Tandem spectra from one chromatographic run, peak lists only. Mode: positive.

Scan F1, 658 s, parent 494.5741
455.315; 100 | 456.311; 76 | 158.963; 49 | 226.951; 46 |
491.401; 25 | 455.150; 22 | 319.232; 20 | 287.280; 19 |
299.169; 18 | 188.110; 18 | 357.894; 17 | 427.136; 17 |
121.067; 16 | 437.502; 16 | 160.126; 15 | 242.285; 15 |
490.997; 15 | 452.298; 15

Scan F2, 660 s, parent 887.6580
455.313; 100 | 456.316; 33 | 539.246; 16 | 456.371; 14 |
471.278; 13 | 885.586; 13 | 315.163; 13 | 226.955; 12 |
471.290; 11 | 466.546; 11 | 457.320; 10 | 608.293; 10 |
362.923; 10 | 204.042; 9 | 412.249; 8 | 277.154; 8 |
555.262; 8 | 257.964; 8

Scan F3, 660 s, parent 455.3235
440.337; 100 | 414.269; 70 | 452.795; 59 | 441.325; 53 |
453.209; 51 | 441.352; 42 | 453.398; 40 | 95.089; 38 |
413.270; 38 | 234.136; 37 | 344.262; 37 | 111.121; 33 |
170.998; 33 | 243.239; 32 | 416.326; 32 | 135.014; 32 |
453.320; 31 | 217.194; 31

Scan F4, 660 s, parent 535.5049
533.371; 100 | 143.056; 89 | 455.321; 88 | 532.869; 83 |
339.280; 67 | 491.329; 61 | 533.857; 58 | 143.086; 53 |
235.172; 48 | 210.116; 46 | 368.284; 43 | 447.314; 42 |
490.446; 42 | 226.240; 42 | 116.031; 41 | 505.585; 40 |
284.299; 39 | 296.898; 39

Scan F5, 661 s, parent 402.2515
399.316; 100 | 399.216; 94 | 254.074; 85 | 129.992; 68 |
158.962; 65 | 265.982; 65 | 311.319; 64 | 337.231; 63 |
268.306; 61 | 341.257; 60 | 355.230; 60 | 265.954; 59 |
385.200; 59 | 333.205; 56 | 360.212; 56 | 304.752; 53 |
400.218; 53 | 364.332; 51

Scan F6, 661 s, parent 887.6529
455.312; 100 | 456.316; 29 | 539.250; 20 | 454.500; 14 |
315.152; 11 | 226.952; 11 | 552.377; 9 | 549.268; 9 |
315.101; 8 | 394.236; 8 | 883.635; 8 | 512.362; 8 |
200.961; 7 | 174.933; 7 | 468.371; 7 | 277.856; 7 |
458.257; 7 | 467.304; 7

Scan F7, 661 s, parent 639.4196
639.411; 100 | 299.163; 26 | 281.243; 26 | 283.264; 21 |
161.134; 18 | 311.302; 17 | 217.113; 16 | 637.445; 15 |
316.301; 15 | 181.118; 14 | 636.508; 14 | 489.376; 13 |
582.518; 13 | 273.147; 13 | 300.166; 13 | 334.295; 12 |
637.499; 12 | 228.965; 12

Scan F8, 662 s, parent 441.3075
438.503; 100 | 439.506; 90 | 439.233; 7 | 315.168; 6 |
438.240; 6 | 439.283; 6 | 242.281; 5 | 217.200; 5 |
321.289; 5 | 192.799; 5 | 439.312; 4 | 275.107; 4 |
399.252; 4

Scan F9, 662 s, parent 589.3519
263.161; 100 | 391.224; 24 | 319.223; 22 | 235.131; 17 |
264.163; 16 | 589.344; 15 | 321.237; 10 | 432.302; 9 |
320.230; 9 | 153.090; 8 | 587.399; 8 | 525.284; 7 |
315.157; 6 | 476.279; 6 | 587.453; 6 | 570.442; 6 |
239.070; 6 | 587.560; 6

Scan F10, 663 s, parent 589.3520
263.162; 100 | 222.157; 46 | 319.224; 31 | 320.229; 26 |
264.164; 26 | 223.165; 20 | 455.315; 17 | 587.413; 17 |
121.061; 14 | 321.238; 13 | 586.411; 11 | 525.290; 11 |
120.057; 11 | 235.134; 9 | 587.465; 8 | 237.147; 7 |
391.218; 7 | 554.885; 7

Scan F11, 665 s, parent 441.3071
438.502; 100 | 439.507; 59

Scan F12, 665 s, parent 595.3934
538.305; 100 | 593.410; 41 | 235.127; 41 | 539.306; 38 |
495.233; 38 | 593.344; 34 | 557.419; 34 | 221.164; 32 |
226.954; 31 | 283.284; 31 | 523.294; 30 | 107.089; 28 |
320.228; 27 | 240.260; 27 | 316.154; 27 | 525.289; 27 |
538.570; 27 | 159.114; 26

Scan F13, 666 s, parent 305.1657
303.097; 100 | 303.174; 91 | 302.923; 68 | 303.141; 68 |
233.739; 56 | 303.235; 48

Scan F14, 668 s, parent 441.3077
439.506; 100 | 438.502; 95 | 438.237; 13 | 399.246; 9 |
439.308; 6 | 166.096; 6 | 315.168; 6 | 397.283; 5 |
371.166; 5 | 231.177; 5 | 254.867; 5 | 439.151; 5 |
247.177; 5 | 299.127; 5 | 439.651; 5 | 439.238; 5 |
174.126; 4 | 217.202; 4

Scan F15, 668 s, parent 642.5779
263.163; 100 | 639.409; 56 | 640.418; 38 | 281.242; 25 |
503.445; 24 | 235.129; 22 | 319.226; 22 | 165.134; 21 |
601.521; 21 | 321.237; 19 | 282.294; 15 | 297.253; 15 |
320.230; 15 | 471.099; 15 | 640.941; 14 | 640.589; 14 |
158.966; 13 | 640.956; 12

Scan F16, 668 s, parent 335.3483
139.124; 100 | 333.331; 47 | 333.200; 40 | 189.121; 32 |
221.969; 29 | 263.185; 27 | 299.275; 23 | 241.276; 20 |
129.992; 20 | 333.240; 20 | 193.123; 19 | 140.126; 19 |
265.965; 18

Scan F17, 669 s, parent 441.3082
439.506; 100 | 438.505; 70 | 243.287; 7 | 371.168; 6 |
439.237; 5 | 383.232; 4

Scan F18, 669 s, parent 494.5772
455.316; 100 | 457.347; 86 | 226.953; 32 | 270.320; 27 |
298.232; 21 | 242.284; 21 | 456.316; 20 | 184.897; 16 |
458.353; 16 | 492.545; 16 | 345.208; 15 | 491.443; 14 |
195.102; 14 | 491.293; 14 | 492.471; 14 | 271.317; 14 |
395.443; 14 | 456.362; 14

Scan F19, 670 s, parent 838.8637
441.300; 100 | 226.952; 36 | 442.300; 27 | 419.314; 19 |
566.894; 16 | 702.858; 14 | 836.602; 13 | 770.847; 12 |
244.984; 10 | 772.506; 10 | 469.942; 10 | 770.886; 9 |
273.142; 9 | 430.911; 9 | 362.928; 9 | 227.962; 8 |
158.963; 8 | 243.938; 8

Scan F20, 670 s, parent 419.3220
141.016; 100 | 149.022; 23 | 417.235; 18 | 349.187; 14 |
195.107; 11 | 275.193; 10 | 416.308; 9 | 127.145; 9 |
352.800; 9 | 293.166; 8 | 125.043; 8 | 359.117; 8 |
161.091; 8 | 235.095; 8 | 416.204; 8 | 259.090; 7 |
91.049; 7 | 150.026; 7

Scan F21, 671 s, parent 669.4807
193.083; 100 | 625.515; 86 | 273.146; 84 | 667.406; 72 |
626.515; 68 | 192.111; 57 | 194.091; 51 | 343.227; 51 |
667.542; 51 | 315.190; 48 | 226.956; 48 | 181.089; 44 |
666.440; 35 | 362.918; 34 | 473.416; 33 | 286.238; 33 |
344.236; 33 | 325.170; 30

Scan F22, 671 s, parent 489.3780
487.359; 100 | 471.355; 96 | 487.318; 64 | 308.246; 64 |
486.360; 63 | 126.035; 55 | 487.498; 51 | 125.032; 48 |
319.135; 43 | 155.147; 38 | 215.102; 38 | 332.188; 36 |
156.135; 34 | 129.990; 33 | 175.033; 33 | 108.080; 32 |
94.062; 31 | 486.795; 31

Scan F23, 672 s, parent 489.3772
487.341; 100 | 125.033; 45 | 309.246; 42 | 486.499; 42 |
210.117; 36 | 471.360; 33 | 215.146; 30 | 465.422; 30 |
149.060; 28 | 487.425; 27 | 150.126; 26 | 430.324; 26 |
165.128; 25 | 286.306; 24 | 487.504; 24 | 277.220; 24 |
427.296; 24 | 245.120; 23

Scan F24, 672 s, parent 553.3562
497.277; 100 | 551.366; 66 | 498.281; 38 | 550.633; 19 |
441.213; 17 | 441.252; 8 | 551.633; 8 | 312.134; 7 |
209.018; 7 | 492.534; 7 | 298.351; 6 | 497.546; 5 |
179.075; 5 | 188.058; 5 | 538.309; 5 | 155.075; 5 |
550.386; 5 | 299.354; 5

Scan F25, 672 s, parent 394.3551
322.253; 100 | 134.096; 85 | 135.099; 40 | 323.255; 35 |
149.032; 21 | 144.065; 19 | 282.234; 19 | 130.174; 17 |
172.113; 17 | 375.376; 16 | 226.955; 15 | 262.872; 15 |
158.962; 15 | 175.958; 15 | 324.287; 15 | 392.213; 14 |
210.139; 14 | 85.021; 14

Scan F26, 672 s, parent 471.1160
469.326; 100 | 172.117; 44 | 469.379; 25 | 468.537; 17 |
468.303; 16 | 345.078; 15 | 265.961; 15 | 286.031; 15 |
137.093; 13 | 423.189; 12 | 383.284; 11 | 419.237; 11 |
206.135; 11 | 455.322; 11 | 383.195; 10 | 236.045; 10 |
129.997; 10 | 270.036; 10

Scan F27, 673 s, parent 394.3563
134.098; 100 | 322.252; 45 | 323.260; 34 | 324.278; 18 |
251.162; 17 | 134.011; 14 | 363.205; 13 | 172.116; 10 |
177.127; 10 | 264.038; 10 | 148.074; 10 | 196.129; 10 |
211.141; 10 | 289.777; 10 | 319.292; 10 | 331.700; 10 |
276.251; 10 | 184.180; 9

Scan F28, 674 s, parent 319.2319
317.221; 100 | 317.197; 97 | 121.056; 58 | 172.103; 50 |
130.085; 44 | 144.080; 42 | 275.190; 42 | 317.138; 42 |
317.291; 42 | 184.897; 40 | 162.861; 39 | 317.106; 39 |
243.075; 37 | 191.149; 34 | 281.196; 34 | 285.187; 34 |
221.910; 33 | 224.115; 33

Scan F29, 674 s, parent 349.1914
347.257; 100 | 347.126; 39 | 185.002; 22 | 226.965; 20 |
347.168; 20 | 142.121; 17 | 160.138; 17 | 323.304; 17 |
117.075; 16 | 104.876; 15 | 187.151; 14 | 291.191; 14 |
347.344; 14

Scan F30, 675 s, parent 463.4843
267.254; 100 | 393.205; 35 | 197.054; 33 | 122.038; 33 |
226.950; 32 | 192.940; 31 | 419.306; 31 | 275.174; 29 |
268.260; 28 | 253.288; 28 | 277.256; 28 | 461.398; 28 |
136.077; 27 | 244.992; 24 | 327.898; 24 | 461.285; 24 |
293.176; 24 | 298.319; 24

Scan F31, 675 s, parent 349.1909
347.249; 100 | 347.161; 34 | 158.160; 23 | 175.117; 22 |
263.117; 21 | 188.126; 20 | 332.275; 18 | 331.297; 17 |
216.909; 16 | 275.008; 16 | 192.070; 15 | 347.330; 14 |
347.212; 12

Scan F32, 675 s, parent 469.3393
172.116; 100 | 265.959; 41 | 116.050; 33 | 466.534; 31 |
467.323; 28 | 441.262; 27 | 234.140; 27 | 467.523; 26 |
313.168; 26 | 174.113; 25 | 226.950; 24 | 173.075; 23 |
210.162; 23 | 155.137; 22 | 329.189; 22 | 286.031; 22 |
369.204; 22 | 406.319; 22

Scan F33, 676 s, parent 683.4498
226.949; 100 | 221.113; 95 | 681.464; 85 | 315.148; 68 |
681.543; 65 | 214.177; 61 | 344.176; 60 | 317.172; 58 |
345.239; 58 | 530.358; 57 | 681.376; 57 | 680.473; 56 |
362.244; 54 | 385.245; 53 | 181.087; 52 | 316.156; 50 |
554.911; 50 | 169.046; 49

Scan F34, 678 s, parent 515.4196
237.109; 100 | 193.120; 97 | 226.950; 21 | 238.111; 19 |
194.120; 13 | 234.158; 8 | 471.413; 7 | 513.406; 6 |
477.320; 6 | 239.110; 5 | 235.127; 4 | 362.922; 4

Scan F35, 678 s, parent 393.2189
149.021; 100 | 374.335; 67 | 391.270; 58 | 104.885; 56 |
204.089; 56 | 150.121; 47 | 256.104; 47 | 226.952; 46 |
323.149; 46 | 391.183; 46 | 235.131; 45 | 199.140; 42 |
375.244; 41

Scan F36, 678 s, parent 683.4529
681.458; 100 | 362.923; 76 | 680.506; 73 | 680.462; 71 |
343.213; 67 | 275.156; 64 | 263.160; 59 | 304.247; 59 |
169.096; 57 | 315.191; 57 | 650.414; 56 | 231.140; 55 |
339.204; 55 | 551.356; 55 | 587.275; 53 | 145.101; 52 |
220.087; 52 | 235.132; 52

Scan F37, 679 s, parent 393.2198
149.028; 100 | 150.022; 96 | 163.153; 87 | 247.143; 87 |
287.200; 85 | 353.209; 79 | 116.059; 77 | 365.183; 77 |
149.049; 75 | 376.230; 69 | 279.188; 67 | 347.281; 67 |
226.952; 62 | 391.217; 56

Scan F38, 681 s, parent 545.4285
273.146; 100 | 274.150; 34 | 345.241; 11 | 543.419; 11 |
130.158; 10 | 192.116; 10 | 344.233; 9 | 481.261; 9 |
231.131; 9 | 316.192; 7 | 135.008; 7 | 226.952; 7 |
257.192; 7 | 275.158; 7 | 244.175; 7 | 283.118; 7 |
542.522; 7 | 201.142; 6

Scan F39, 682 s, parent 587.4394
585.450; 100 | 430.908; 95 | 585.403; 65 | 472.349; 60 |
585.311; 52 | 171.121; 47 | 226.954; 47 | 379.920; 47 |
584.381; 44 | 385.193; 41 | 309.203; 39 | 251.241; 38 |
551.817; 38 | 585.266; 36 | 163.110; 35 | 221.115; 35 |
264.123; 35 | 513.348; 35

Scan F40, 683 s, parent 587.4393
513.354; 100 | 585.443; 74 | 235.130; 68 | 501.344; 50 |
301.215; 47 | 514.365; 45 | 226.955; 40 | 317.207; 35 |
585.361; 30 | 585.304; 30 | 275.204; 29 | 471.346; 29 |
231.145; 28 | 236.135; 28 | 428.361; 28 | 149.129; 27 |
362.924; 26 | 173.060; 25

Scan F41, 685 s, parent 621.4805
618.526; 100 | 619.433; 92 | 619.381; 82 | 108.082; 79 |
235.130; 79 | 407.270; 73 | 253.112; 66 | 619.507; 61 |
211.054; 54 | 268.131; 53 | 573.348; 44 | 618.433; 44 |
547.394; 43 | 469.385; 42 | 379.254; 42 | 451.216; 42 |
196.123; 40 | 192.099; 39

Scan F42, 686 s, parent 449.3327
226.949; 100 | 149.021; 71 | 381.295; 35 | 243.943; 30 |
281.133; 30 | 236.055; 29 | 447.228; 28 | 447.313; 26 |
432.353; 23 | 447.296; 23 | 141.165; 23 | 246.930; 22 |
346.265; 22 | 433.305; 22 | 447.408; 21 | 315.193; 20 |
128.953; 20 | 167.038; 20

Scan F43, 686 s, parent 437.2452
371.163; 100 | 435.312; 99 | 320.879; 92 | 136.001; 74 |
184.896; 70 | 116.055; 69 | 270.318; 69 | 270.984; 69 |
434.204; 64 | 276.234; 60 | 286.310; 60 | 367.212; 59 |
424.152; 59 | 300.973; 58 | 408.332; 58 | 189.023; 56 |
299.162; 53 | 321.193; 53

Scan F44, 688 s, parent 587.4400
389.211; 100 | 485.319; 76 | 226.950; 63 | 585.408; 62 |
584.432; 50 | 207.097; 49 | 474.279; 49 | 585.359; 49 |
473.319; 43 | 407.220; 42 | 263.157; 41 | 475.265; 41 |
360.234; 40 | 486.317; 39 | 585.455; 38 | 186.227; 37 |
309.191; 35 | 413.090; 34

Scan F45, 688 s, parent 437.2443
237.059; 100 | 173.117; 82 | 183.021; 77 | 379.273; 77 |
435.300; 75 | 149.019; 73 | 305.155; 73 | 312.328; 73 |
216.927; 70 | 371.158; 70 | 434.188; 70 | 186.233; 67 |
188.987; 67 | 287.237; 67 | 300.975; 67 | 308.043; 67 |
375.196; 67 | 372.170; 65

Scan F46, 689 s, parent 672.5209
275.161; 100 | 193.085; 85 | 398.231; 56 | 233.113; 46 |
627.534; 33 | 235.129; 30 | 669.469; 30 | 669.485; 29 |
670.619; 28 | 670.468; 28 | 345.235; 24 | 343.225; 24 |
399.235; 23 | 669.620; 23 | 276.165; 21 | 625.523; 21 |
344.222; 20 | 265.962; 19

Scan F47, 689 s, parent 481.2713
441.296; 100 | 442.302; 41 | 149.020; 25 | 256.261; 22 |
243.938; 21 | 478.280; 20 | 380.285; 18 | 479.244; 18 |
342.280; 17 | 135.100; 16 | 252.271; 15 | 363.047; 15 |
336.373; 15 | 414.276; 15 | 438.457; 14 | 355.029; 14 |
415.309; 14 | 451.242; 14

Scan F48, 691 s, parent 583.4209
263.162; 100 | 264.168; 30 | 235.136; 19 | 581.427; 14 |
379.924; 9 | 319.225; 9 | 492.547; 9 | 502.435; 8 |
547.440; 7 | 320.224; 7 | 580.633; 7 | 447.910; 7 |
540.339; 7 | 226.949; 7 | 539.319; 7 | 158.964; 6 |
493.536; 6 | 150.133; 6

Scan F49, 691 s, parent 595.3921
593.362; 100 | 305.288; 51 | 593.413; 51 | 226.951; 47 |
525.301; 46 | 573.405; 43 | 254.282; 41 | 301.183; 41 |
593.466; 40 | 209.114; 39 | 341.199; 38 | 181.121; 37 |
240.264; 37 | 285.154; 36 | 191.143; 35 | 254.995; 35 |
173.083; 34 | 218.131; 34

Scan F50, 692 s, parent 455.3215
453.521; 100 | 452.517; 99 | 413.271; 97 | 141.126; 89 |
453.235; 73 | 418.291; 62 | 453.204; 61 | 436.494; 59 |
253.084; 57 | 311.202; 54 | 452.235; 51 | 452.429; 49 |
452.291; 47 | 189.029; 46 | 413.354; 46 | 302.988; 45 |
198.222; 44 | 240.271; 44

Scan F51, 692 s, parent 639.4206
637.484; 100 | 637.447; 92 | 619.433; 65 | 636.432; 65 |
311.297; 58 | 577.516; 50 | 371.169; 48 | 427.258; 47 |
544.400; 47 | 279.276; 44 | 149.103; 44 | 226.954; 44 |
251.245; 44 | 464.473; 42 | 571.423; 42 | 139.081; 41 |
263.171; 40 | 300.967; 40

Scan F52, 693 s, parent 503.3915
139.047; 100 | 322.261; 63 | 323.268; 53 | 501.378; 45 |
485.371; 30 | 501.510; 25 | 500.524; 24 | 205.121; 22 |
321.256; 17 | 437.242; 17 | 265.957; 15 | 501.435; 15 |
226.950; 14 | 203.105; 14 | 500.451; 14 | 365.257; 13 |
457.367; 13 | 501.309; 13

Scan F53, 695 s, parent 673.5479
275.163; 100 | 233.114; 85 | 627.532; 84 | 232.145; 30 |
226.952; 27 | 671.520; 26 | 192.111; 26 | 343.221; 25 |
625.526; 23 | 671.458; 23 | 628.536; 23 | 346.244; 22 |
276.167; 19 | 605.473; 18 | 513.430; 17 | 234.155; 16 |
673.541; 15 | 670.611; 14

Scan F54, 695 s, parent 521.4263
263.162; 100 | 264.164; 35 | 519.359; 15 | 518.339; 9 |
319.223; 8 | 391.219; 8 | 441.297; 7 | 407.816; 7 |
265.156; 7 | 487.457; 7 | 518.852; 7 | 127.084; 6 |
201.920; 6 | 255.282; 6 | 226.256; 6 | 268.256; 6 |
328.355; 6 | 401.229; 6

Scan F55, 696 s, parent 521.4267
263.163; 100 | 264.167; 23 | 235.132; 21 | 265.172; 14 |
319.224; 9 | 184.891; 8 | 388.853; 8 | 236.138; 8 |
519.353; 7 | 518.477; 7 | 194.121; 6 | 320.233; 6 |
255.286; 6 | 487.440; 6 | 163.152; 6 | 249.156; 5 |
249.200; 5 | 277.177; 5

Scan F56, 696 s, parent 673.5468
233.117; 100 | 275.163; 84 | 627.531; 53 | 671.522; 37 |
346.248; 31 | 673.540; 29 | 232.144; 26 | 234.120; 26 |
345.243; 23 | 234.160; 23 | 625.516; 23 | 671.562; 21 |
347.255; 20 | 606.474; 20 | 192.111; 19 | 628.540; 19 |
226.945; 17 | 346.295; 17

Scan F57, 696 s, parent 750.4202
709.380; 100 | 710.384; 45 | 711.385; 41 | 712.390; 17 |
226.950; 11 | 362.923; 6 | 748.481; 6 | 713.385; 6 |
653.312; 6 | 164.009; 5 | 129.067; 5 | 693.341; 5 |
278.233; 5 | 337.221; 5 | 747.529; 5 | 447.904; 4 |
730.758; 4 | 613.358; 4

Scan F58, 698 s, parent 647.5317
263.162; 100 | 207.099; 21 | 264.163; 18 | 319.224; 15 |
503.441; 11 | 321.240; 10 | 320.229; 9 | 645.487; 9 |
226.948; 8 | 222.161; 8 | 601.515; 8 | 251.171; 6 |
645.400; 6 | 223.170; 6 | 644.503; 6 | 305.274; 6 |
447.381; 6 | 122.098; 6

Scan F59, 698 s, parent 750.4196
709.381; 100 | 711.378; 55 | 710.383; 36 | 712.379; 27 |
713.384; 7 | 696.340; 7 | 683.437; 5 | 348.265; 5 |
748.616; 5 | 747.542; 4 | 359.213; 4 | 747.397; 4

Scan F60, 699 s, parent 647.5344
263.163; 100 | 264.165; 31 | 319.227; 21 | 207.101; 14 |
222.161; 11 | 321.240; 11 | 601.515; 7 | 645.504; 7 |
226.951; 7 | 320.228; 7 | 265.171; 6 | 447.908; 6 |
503.444; 6 | 337.235; 5 | 322.247; 5 | 645.456; 5 |
504.444; 4

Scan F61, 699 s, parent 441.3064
439.504; 100 | 438.504; 62 | 438.240; 54 | 373.173; 51 |
356.350; 30 | 226.942; 30 | 377.169; 29 | 439.768; 29 |
261.171; 28 | 365.359; 26 | 409.299; 26 | 307.887; 25 |
316.173; 25 | 439.241; 25 | 311.300; 25 | 315.159; 25 |
371.167; 25 | 438.049; 25

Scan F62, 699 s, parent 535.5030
115.025; 100 | 226.950; 62 | 533.358; 50 | 532.445; 40 |
339.281; 40 | 265.969; 37 | 143.058; 37 | 533.411; 35 |
533.426; 26 | 398.401; 25 | 516.502; 24 | 399.199; 23 |
406.434; 23 | 199.091; 22 | 270.990; 21 | 532.889; 21 |
533.987; 21 | 116.019; 21

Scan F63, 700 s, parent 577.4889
263.161; 100 | 291.197; 25 | 575.390; 20 | 441.306; 17 |
347.258; 15 | 492.570; 14 | 292.197; 12 | 282.330; 12 |
236.135; 12 | 348.258; 11 | 574.442; 11 | 349.269; 10 |
539.331; 10 | 123.945; 10 | 193.086; 9 | 222.150; 9 |
320.272; 9 | 235.136; 9

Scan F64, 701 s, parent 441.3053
438.504; 100 | 438.247; 62 | 439.373; 43 | 235.907; 39 |
439.271; 37 | 383.230; 36 | 186.236; 34 | 372.191; 31 |
399.240; 31 | 353.192; 30 | 353.237; 30 | 438.405; 30 |
268.273; 29 | 320.868; 29 | 157.083; 28 | 270.156; 28 |
439.502; 28 | 271.276; 27

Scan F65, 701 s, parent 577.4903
263.162; 100 | 291.192; 44 | 264.171; 26 | 249.150; 22 |
235.131; 22 | 575.398; 21 | 347.250; 18 | 277.189; 14 |
379.182; 12 | 279.147; 11 | 229.112; 11 | 130.162; 11 |
266.127; 11 | 194.088; 11 | 209.156; 11 | 151.082; 10 |
304.244; 10 | 218.152; 10

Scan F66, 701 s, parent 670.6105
233.115; 100 | 232.143; 48 | 234.167; 44 | 345.234; 35 |
235.134; 35 | 625.515; 34 | 234.120; 33 | 627.533; 32 |
670.609; 31 | 283.263; 28 | 192.111; 27 | 193.120; 26 |
668.612; 25 | 273.145; 24 | 667.539; 23 | 626.523; 23 |
628.542; 23 | 311.297; 21

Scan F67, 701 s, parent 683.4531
358.213; 100 | 398.229; 96 | 681.487; 92 | 263.163; 77 |
395.169; 63 | 222.164; 59 | 263.216; 58 | 339.230; 57 |
217.131; 56 | 249.149; 56 | 297.258; 56 | 319.236; 56 |
177.120; 51 | 257.245; 51 | 246.127; 50 | 364.262; 50 |
498.475; 50 | 639.521; 50

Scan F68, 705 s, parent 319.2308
319.226; 100 | 317.210; 21 | 243.137; 12 | 197.124; 11 |
317.148; 10 | 279.045; 9 | 250.913; 8 | 184.888; 8 |
236.198; 7 | 317.113; 6

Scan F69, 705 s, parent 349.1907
347.255; 100 | 90.909; 27 | 158.964; 26 | 347.159; 26 |
150.099; 24 | 226.243; 22 | 291.120; 21 | 281.259; 20 |
120.968; 19 | 333.219; 19

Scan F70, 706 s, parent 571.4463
233.115; 100 | 192.112; 75 | 272.173; 73 | 232.142; 64 |
569.309; 55 | 213.124; 45 | 231.134; 44 | 259.131; 36 |
342.213; 35 | 341.207; 32 | 218.126; 31 | 273.174; 29 |
273.143; 27 | 234.118; 25 | 526.437; 17 | 569.414; 16 |
226.950; 16 | 258.160; 16

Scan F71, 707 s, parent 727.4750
686.434; 100 | 724.534; 80 | 226.943; 74 | 725.547; 57 |
320.873; 56 | 685.429; 56 | 115.051; 54 | 151.137; 54 |
245.158; 46 | 267.270; 46 | 495.559; 46 | 724.443; 46 |
485.185; 46 | 522.038; 46 | 211.132; 45 | 549.399; 45 |
595.088; 45 | 272.989; 44

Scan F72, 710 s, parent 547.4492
275.163; 100 | 318.216; 30 | 547.445; 26 | 207.099; 18 |
276.166; 18 | 247.161; 17 | 512.336; 15 | 544.424; 14 |
298.350; 14 | 243.943; 13 | 199.099; 11 | 105.074; 11 |
545.375; 11 | 280.303; 10 | 545.340; 10 | 545.435; 10 |
317.211; 9 | 140.040; 9

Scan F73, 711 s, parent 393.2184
391.276; 100 | 230.199; 81 | 122.052; 78 | 149.029; 78 |
391.161; 68 | 367.201; 66 | 120.003; 63 | 325.268; 63 |
258.179; 62 | 390.178; 60 | 275.224; 59 | 158.962; 56 |
219.142; 56 | 236.104; 55 | 150.131; 53 | 326.992; 53 |
391.202; 51 | 269.086; 48

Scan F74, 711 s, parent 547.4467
275.163; 100 | 318.212; 43 | 276.167; 23 | 247.166; 21 |
346.244; 21 | 207.108; 20 | 247.131; 19 | 208.106; 18 |
545.379; 18 | 233.151; 15 | 298.335; 14 | 164.090; 13 |
481.266; 13 | 277.168; 12 | 130.163; 11 | 545.337; 11 |
160.133; 11 | 162.100; 11

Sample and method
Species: Cyanobacteria
Instrument: maXis
Study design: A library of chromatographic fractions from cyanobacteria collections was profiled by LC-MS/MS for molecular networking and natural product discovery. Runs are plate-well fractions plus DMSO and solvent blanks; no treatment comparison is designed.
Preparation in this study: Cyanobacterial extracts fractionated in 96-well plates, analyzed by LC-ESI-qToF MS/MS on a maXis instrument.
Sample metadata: method: LC-ESI-qToF MS/MS, maXis
Title: Cyanobacteria
Accession: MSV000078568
